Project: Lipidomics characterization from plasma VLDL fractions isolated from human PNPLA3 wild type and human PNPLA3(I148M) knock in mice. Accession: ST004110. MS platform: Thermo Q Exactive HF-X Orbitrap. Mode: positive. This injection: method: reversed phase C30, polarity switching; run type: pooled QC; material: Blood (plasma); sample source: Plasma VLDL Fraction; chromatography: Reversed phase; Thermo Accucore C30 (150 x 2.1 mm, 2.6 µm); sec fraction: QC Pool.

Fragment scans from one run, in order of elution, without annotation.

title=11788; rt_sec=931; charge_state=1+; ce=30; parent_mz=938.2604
#m/e	Relative intensity
90.8645	66
99.0252	69
107.8710	68
115.1250	83
152.8617	76
159.0735	69
161.1458	67
252.2510	79
254.1852	72
432.2653	74
486.0602	84
708.7422	78
912.3470	79
917.7585	79
933.0746	100
$$$$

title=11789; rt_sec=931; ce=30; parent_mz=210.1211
#m/e	Relative intensity
51.9552	12
100.9123	12
136.9489	11
168.0763	100
193.1332	13
$$$$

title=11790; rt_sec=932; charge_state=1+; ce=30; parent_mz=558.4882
#m/e	Relative intensity
74.1056	7
87.9210	7
125.9221	6
130.0721	7
130.1287	6
161.1324	7
161.8376	10
180.0329	7
202.1050	8
210.1858	16
210.1942	13
210.2075	100
210.2571	8
212.8213	7
237.8592	7
369.3521	12
516.2650	7
$$$$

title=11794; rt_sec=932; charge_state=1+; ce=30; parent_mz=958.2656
#m/e	Relative intensity
69.0452	100
70.0486	4
631.9670	2
701.9748	3
702.0316	2
$$$$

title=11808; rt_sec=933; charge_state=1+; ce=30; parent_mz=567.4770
#m/e	Relative intensity
53.0649	7
55.9188	8
69.0453	34
78.9323	7
108.8832	7
210.1569	28
210.1682	100
210.1902	16
567.4821	74
$$$$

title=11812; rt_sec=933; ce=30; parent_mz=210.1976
#m/e	Relative intensity
57.0341	16
122.0436	17
133.1479	17
161.9082	17
168.0765	100
200.8794	18
$$$$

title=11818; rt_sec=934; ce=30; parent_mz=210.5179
#m/e	Relative intensity
59.0498	33
64.0381	28
69.0823	31
83.9323	29
86.9933	34
106.0743	37
110.0086	30
128.0191	90
147.0498	34
149.0595	36
168.0766	100
193.1337	35
$$$$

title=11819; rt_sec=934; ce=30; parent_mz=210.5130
#m/e	Relative intensity
56.9390	36
100.1170	39
105.0338	43
126.9443	36
128.0193	100
147.0500	88
168.0766	89
191.8460	35
$$$$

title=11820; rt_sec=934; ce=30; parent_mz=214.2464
#m/e	Relative intensity
94.1157	11
97.0123	12
154.1222	20
191.0236	100
211.1874	12
$$$$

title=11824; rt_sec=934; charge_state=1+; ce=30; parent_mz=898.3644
#m/e	Relative intensity
79.0238	75
91.0931	52
143.9815	62
253.8109	62
322.0614	58
339.2046	60
427.8577	62
504.0743	58
700.3531	100
$$$$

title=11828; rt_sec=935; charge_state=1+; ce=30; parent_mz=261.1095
#m/e	Relative intensity
50.0365	5
157.1513	7
167.1928	6
170.8319	6
173.0806	11
190.0465	5
261.1091	100
$$$$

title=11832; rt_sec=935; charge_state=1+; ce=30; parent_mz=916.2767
#m/e	Relative intensity
82.0861	48
120.1199	62
125.1593	46
145.1068	53
157.0635	51
404.4594	54
554.4201	48
701.5479	100
777.2598	70
$$$$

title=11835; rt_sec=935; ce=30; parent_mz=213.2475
#m/e	Relative intensity
77.9839	34
88.0761	100
93.0904	32
103.0233	30
111.0556	36
120.9757	34
130.0168	39
162.9928	45
195.1375	38
206.2515	36
$$$$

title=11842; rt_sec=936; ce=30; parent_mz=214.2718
#m/e	Relative intensity
61.9620	8
154.1221	14
162.9453	9
187.0121	9
191.0233	63
197.0910	8
211.1483	17
211.1581	100
$$$$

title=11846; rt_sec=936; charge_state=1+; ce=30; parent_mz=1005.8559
#m/e	Relative intensity
122.9572	4
142.0722	3
142.9443	3
202.8536	3
216.2762	3
580.0020	3
705.5887	71
821.7053	4
1005.8551	100
$$$$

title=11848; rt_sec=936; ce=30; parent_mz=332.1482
#m/e	Relative intensity
78.9546	7
91.0544	11
92.8863	7
107.9860	7
145.0693	9
148.9116	8
149.0594	100
161.9178	8
210.1911	58
210.2038	57
210.2100	11
315.0746	7
$$$$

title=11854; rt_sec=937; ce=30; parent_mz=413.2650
#m/e	Relative intensity
116.1189	93
127.9280	86
135.8409	88
192.2272	79
198.0219	100
227.2883	95
277.1107	78
310.0572	100
320.9380	92
378.9943	94
$$$$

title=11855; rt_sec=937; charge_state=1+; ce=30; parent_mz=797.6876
#m/e	Relative intensity
96.0811	2
97.0763	100
111.0917	3
113.1073	3
701.0841	2
$$$$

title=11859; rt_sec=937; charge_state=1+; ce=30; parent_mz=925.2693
#m/e	Relative intensity
64.0815	71
213.8617	71
219.1153	73
436.0345	75
490.0487	73
532.1144	67
532.1640	79
699.3402	100
$$$$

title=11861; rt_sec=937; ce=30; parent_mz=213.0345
#m/e	Relative intensity
57.0340	43
88.0760	100
88.8797	46
89.0599	48
94.9180	37
101.1134	35
103.0490	35
162.9917	41
177.0916	36
187.7872	36
$$$$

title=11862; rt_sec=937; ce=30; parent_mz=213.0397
#m/e	Relative intensity
59.0002	55
83.0324	51
86.0508	48
88.0762	98
89.0602	62
96.1140	57
130.0166	100
134.1318	66
149.0480	79
$$$$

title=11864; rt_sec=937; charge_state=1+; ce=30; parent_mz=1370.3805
#m/e	Relative intensity
149.0446	23
167.0551	30
223.0632	13
225.0424	23
239.0944	19
268.9778	11
285.0090	92
286.0091	22
287.0057	12
299.0610	72
300.0612	19
341.0169	15
355.0692	94
356.0696	33
357.0669	21
359.0275	100
360.0278	34
361.0249	23
$$$$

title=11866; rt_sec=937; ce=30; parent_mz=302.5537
#m/e	Relative intensity
74.9649	58
86.0642	58
209.1377	53
261.1091	100
265.7597	62
$$$$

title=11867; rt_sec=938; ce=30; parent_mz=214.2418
#m/e	Relative intensity
51.0751	8
53.0096	9
75.9321	10
130.0642	9
151.9131	9
154.1220	14
188.9066	11
191.0234	66
197.1254	10
211.1572	100
211.1694	17
$$$$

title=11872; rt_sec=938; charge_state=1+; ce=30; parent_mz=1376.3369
#m/e	Relative intensity
149.0448	32
167.0555	36
285.0087	57
286.0104	44
287.0054	72
299.0613	50
300.0617	27
301.0588	43
355.0699	65
356.0703	39
357.0668	83
358.0680	37
359.0278	40
360.0274	47
361.0247	91
362.0263	42
363.0233	38
1376.3346	100
$$$$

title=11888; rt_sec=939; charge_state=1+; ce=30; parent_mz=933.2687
#m/e	Relative intensity
73.0473	30
81.0401	20
149.0449	18
184.9825	17
193.9473	17
212.9669	100
239.0945	35
269.0209	18
313.1937	22
359.0271	22
380.4329	20
530.7820	21
618.4008	21
$$$$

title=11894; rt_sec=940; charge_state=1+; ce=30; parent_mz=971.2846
#m/e	Relative intensity
83.0607	100
$$$$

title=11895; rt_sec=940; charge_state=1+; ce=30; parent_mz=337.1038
#m/e	Relative intensity
84.8957	9
148.1002	9
195.9218	9
195.9330	9
257.9871	9
303.8275	12
305.1969	10
316.2481	10
337.1036	100
$$$$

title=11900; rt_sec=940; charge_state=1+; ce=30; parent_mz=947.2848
#m/e	Relative intensity
81.9247	65
83.0890	62
384.3245	100
487.0380	74
523.2213	73
552.0088	83
881.8873	80
$$$$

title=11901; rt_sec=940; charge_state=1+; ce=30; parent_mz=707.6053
#m/e	Relative intensity
69.0453	2
96.9372	2
108.0901	2
120.9691	2
193.1364	2
211.0102	14
211.0233	9
411.0317	2
707.6042	100
$$$$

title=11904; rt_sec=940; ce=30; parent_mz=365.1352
#m/e	Relative intensity
75.0860	21
121.1426	26
158.9758	22
165.0469	26
215.1116	26
306.0019	27
310.1315	26
365.1347	100
$$$$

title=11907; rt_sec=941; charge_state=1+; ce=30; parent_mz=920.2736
#m/e	Relative intensity
73.0474	55
91.0578	52
132.0665	13
149.0450	21
167.0555	41
221.0843	21
225.0427	42
239.0945	64
285.0104	32
299.0607	70
341.0174	18
355.0704	63
359.0282	100
390.0670	17
522.5630	14
550.9107	15
635.5379	14
702.4742	23
$$$$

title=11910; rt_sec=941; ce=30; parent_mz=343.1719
#m/e	Relative intensity
86.9536	13
105.0337	46
163.0750	92
181.8937	13
211.0930	14
211.8413	17
211.8633	100
216.8259	13
241.0685	23
256.0662	15
274.9079	14
283.1151	35
301.0582	23
301.1259	57
324.9849	21
332.9218	15
343.1717	60
$$$$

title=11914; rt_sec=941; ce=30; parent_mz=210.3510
#m/e	Relative intensity
81.8723	20
145.1304	19
168.0760	100
193.1334	30
$$$$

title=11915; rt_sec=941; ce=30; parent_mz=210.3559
#m/e	Relative intensity
59.0497	25
69.0622	16
71.9701	12
75.0835	11
146.0294	13
168.0765	100
$$$$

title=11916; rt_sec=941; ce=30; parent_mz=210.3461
#m/e	Relative intensity
57.9185	28
73.8908	27
87.8981	26
97.0815	28
144.8906	26
150.0908	29
168.0765	100
172.1948	31
193.1331	73
199.1634	29
$$$$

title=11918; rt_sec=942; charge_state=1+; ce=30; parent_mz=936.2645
#m/e	Relative intensity
210.1130	15
210.1247	100
237.9107	6
281.9833	7
330.7026	7
347.8642	7
444.3928	6
506.9554	8
547.7822	7
601.7079	7
625.4881	7
710.1653	8
886.7058	7
892.0988	7
$$$$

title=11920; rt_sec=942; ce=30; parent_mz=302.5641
#m/e	Relative intensity
67.0324	86
69.0216	98
127.8255	90
156.1391	99
244.2429	100
257.2163	94
285.0875	90
298.8296	87
$$$$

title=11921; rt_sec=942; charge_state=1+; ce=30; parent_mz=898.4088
#m/e	Relative intensity
71.0708	57
81.9378	56
120.1245	72
584.2593	61
614.9618	66
700.3215	100
772.7838	58
793.2407	62
$$$$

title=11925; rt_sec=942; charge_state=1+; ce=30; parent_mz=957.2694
#m/e	Relative intensity
69.0452	100
$$$$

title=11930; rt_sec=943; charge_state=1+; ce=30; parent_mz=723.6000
#m/e	Relative intensity
59.0610	1
83.0608	1
125.1428	1
138.8644	1
151.0844	1
174.1613	1
267.7759	1
296.3630	1
313.9701	1
314.2398	1
390.0837	1
495.2665	2
496.5660	1
505.5822	1
508.2411	1
508.2872	1
701.2596	1
723.5993	100
$$$$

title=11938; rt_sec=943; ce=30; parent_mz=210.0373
#m/e	Relative intensity
66.0331	15
70.9571	17
168.0763	100
199.0874	18
$$$$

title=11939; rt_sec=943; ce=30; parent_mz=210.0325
#m/e	Relative intensity
59.0498	30
168.0767	100
$$$$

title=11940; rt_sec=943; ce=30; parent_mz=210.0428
#m/e	Relative intensity
77.0399	17
77.0457	18
158.9447	21
168.0763	100
170.8965	20
193.1335	26
$$$$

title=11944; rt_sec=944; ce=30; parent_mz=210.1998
#m/e	Relative intensity
59.0497	21
113.0761	15
128.8689	16
168.0766	100
168.9899	17
193.1333	28
$$$$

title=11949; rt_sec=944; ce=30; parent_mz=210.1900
#m/e	Relative intensity
59.0497	19
97.9791	14
168.0765	100
$$$$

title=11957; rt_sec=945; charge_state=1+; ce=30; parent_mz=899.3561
#m/e	Relative intensity
87.9116	73
88.1098	89
124.9478	86
215.1470	71
358.9879	91
401.9727	97
485.1454	88
688.8505	85
729.6106	83
857.1571	100
$$$$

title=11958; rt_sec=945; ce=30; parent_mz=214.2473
#m/e	Relative intensity
82.9486	10
122.1328	13
191.0237	100
196.1699	12
212.1842	10
$$$$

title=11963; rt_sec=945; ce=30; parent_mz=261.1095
#m/e	Relative intensity
155.0704	9
177.8144	9
178.2174	8
187.9035	6
249.7958	7
261.1090	100
$$$$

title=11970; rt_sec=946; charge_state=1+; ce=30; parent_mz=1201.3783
#m/e	Relative intensity
91.0575	9
167.0550	8
225.0424	100
226.0417	17
227.0213	12
228.0224	5
277.1101	20
285.0090	15
299.0600	18
300.0616	8
355.0691	25
356.0688	4
359.0275	17
360.0279	9
430.8162	4
639.4379	4
706.1756	8
823.9828	4
$$$$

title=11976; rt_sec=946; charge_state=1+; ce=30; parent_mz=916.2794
#m/e	Relative intensity
68.0873	57
87.0505	64
91.0577	100
217.1723	59
256.0993	75
469.6859	62
687.8903	69
696.1661	64
700.7908	73
$$$$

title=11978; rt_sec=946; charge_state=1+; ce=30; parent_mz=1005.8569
#m/e	Relative intensity
98.9759	3
177.0709	3
210.2143	10
210.2268	31
281.2346	3
288.2565	3
421.2672	3
467.9197	3
530.4243	3
705.5886	83
829.3021	3
1005.8550	100
$$$$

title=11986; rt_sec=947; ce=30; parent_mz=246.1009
#m/e	Relative intensity
84.9601	88
125.9861	21
143.9966	20
145.0171	13
163.0274	22
210.1988	12
210.2143	100
210.2253	13
210.2351	6
$$$$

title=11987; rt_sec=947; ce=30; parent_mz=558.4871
#m/e	Relative intensity
57.0707	6
85.9377	7
90.0171	5
135.1160	6
153.9137	6
210.1799	100
287.8380	7
369.3507	13
$$$$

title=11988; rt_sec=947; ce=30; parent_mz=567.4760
#m/e	Relative intensity
61.9762	6
69.0452	26
70.9915	7
80.0850	7
150.1355	8
151.8388	7
210.1666	100
210.1799	17
567.4819	69
$$$$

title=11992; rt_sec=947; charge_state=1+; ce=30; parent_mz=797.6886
#m/e	Relative intensity
97.0763	100
111.0919	3
113.1073	3
698.7113	3
$$$$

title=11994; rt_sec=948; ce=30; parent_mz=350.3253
#m/e	Relative intensity
89.0602	92
109.8915	15
135.0856	15
151.0963	33
161.8023	18
161.8098	17
194.7708	17
211.7599	45
211.7740	100
302.2937	14
$$$$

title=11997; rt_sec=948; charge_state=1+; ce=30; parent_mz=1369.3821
#m/e	Relative intensity
149.0446	21
167.0550	32
221.0842	7
223.0628	11
225.0424	24
239.0944	18
268.9775	9
281.0509	11
285.0089	88
286.0093	21
299.0609	69
300.0613	18
341.0172	13
344.9745	8
355.0690	92
356.0697	33
359.0275	100
360.0278	29
$$$$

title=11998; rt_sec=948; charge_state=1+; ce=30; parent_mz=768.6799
#m/e	Relative intensity
62.0209	5
83.0608	100
89.1206	5
125.9025	5
138.8188	4
323.0907	4
385.3286	6
403.1358	4
411.1261	5
702.6425	10
$$$$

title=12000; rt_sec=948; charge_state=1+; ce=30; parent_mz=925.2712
#m/e	Relative intensity
66.8801	71
94.1059	65
154.9315	70
166.2159	70
169.8424	68
273.3135	79
380.4055	77
580.4102	71
701.0894	77
701.1610	100
794.0884	84
889.6313	88
$$$$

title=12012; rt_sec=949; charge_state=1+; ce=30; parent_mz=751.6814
#m/e	Relative intensity
83.0608	100
89.8924	2
104.9523	3
138.9395	3
145.9117	3
151.1419	3
170.1378	3
292.6971	3
295.9926	3
331.7441	2
355.7121	2
432.7075	4
465.8344	3
520.5939	3
598.2900	2
659.3214	3
$$$$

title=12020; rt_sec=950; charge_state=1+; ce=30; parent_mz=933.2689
#m/e	Relative intensity
81.0984	15
212.9702	100
285.0093	21
298.7804	14
307.2744	14
347.3653	13
362.1741	16
408.4846	15
512.7219	13
715.7087	14
723.8391	15
$$$$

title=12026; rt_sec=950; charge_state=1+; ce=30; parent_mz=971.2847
#m/e	Relative intensity
83.0608	100
$$$$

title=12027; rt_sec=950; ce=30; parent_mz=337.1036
#m/e	Relative intensity
62.9514	9
65.9810	8
82.0886	9
88.8650	9
89.0600	10
113.9976	9
337.1039	100
$$$$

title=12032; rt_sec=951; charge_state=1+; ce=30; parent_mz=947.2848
#m/e	Relative intensity
99.9193	70
114.0023	72
161.8829	69
164.8694	71
269.2978	65
274.9286	73
301.9636	75
384.3245	100
423.4579	76
560.5906	76
715.0427	77
909.3977	78
$$$$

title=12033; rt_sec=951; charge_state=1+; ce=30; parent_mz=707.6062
#m/e	Relative intensity
60.9684	2
69.0453	3
109.1008	2
183.7838	2
222.2081	1
621.1857	2
643.1877	2
659.7013	2
707.6046	100
$$$$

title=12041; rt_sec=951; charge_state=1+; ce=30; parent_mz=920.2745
#m/e	Relative intensity
73.0472	39
91.0577	24
100.1124	83
198.8419	22
210.1106	24
274.3066	25
285.0091	32
338.3409	28
355.3669	100
359.0261	53
381.3838	73
423.0734	27
588.7263	25
619.6098	29
686.1765	25
900.4208	30
$$$$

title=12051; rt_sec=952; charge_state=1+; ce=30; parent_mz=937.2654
#m/e	Relative intensity
67.1375	20
86.6082	18
89.7477	17
119.6598	17
129.2913	17
130.5399	18
134.1424	17
143.3285	16
147.2131	16
150.6662	21
211.8671	100
211.8794	42
245.3711	17
278.6068	21
302.5631	49
$$$$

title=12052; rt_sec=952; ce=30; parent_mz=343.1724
#m/e	Relative intensity
52.0708	10
55.9031	11
102.0535	11
105.0337	60
118.9114	12
163.0752	100
241.0687	23
246.0783	11
273.8661	12
283.1148	24
294.3165	13
301.0584	15
301.1247	35
343.1719	54
$$$$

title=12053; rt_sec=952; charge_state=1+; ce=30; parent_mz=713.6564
#m/e	Relative intensity
61.0570	10
66.0922	10
98.1329	10
105.0701	52
107.0664	10
180.9449	9
210.1897	100
210.2022	42
210.2120	11
241.8346	10
384.3247	40
386.3405	34
414.3722	79
442.9154	10
461.4920	12
$$$$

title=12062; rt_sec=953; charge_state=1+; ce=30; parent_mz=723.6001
#m/e	Relative intensity
59.0610	2
83.0607	2
124.9415	1
210.9025	9
210.9152	2
247.8752	1
290.2194	1
319.9490	1
450.8532	1
495.2651	3
497.8580	1
551.3290	1
572.4694	1
723.5995	100
$$$$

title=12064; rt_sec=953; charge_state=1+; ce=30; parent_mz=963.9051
#m/e	Relative intensity
100.1123	42
210.0716	21
364.3564	28
381.3546	3
381.3829	100
645.6277	38
$$$$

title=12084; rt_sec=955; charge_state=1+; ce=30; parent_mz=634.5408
#m/e	Relative intensity
69.0453	61
70.0805	28
87.9976	30
89.0601	32
326.7878	30
369.3512	100
$$$$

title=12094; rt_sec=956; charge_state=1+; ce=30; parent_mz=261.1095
#m/e	Relative intensity
94.8820	6
144.1593	6
155.0701	10
173.0808	16
185.0974	6
208.2057	5
228.0065	6
261.1092	100
$$$$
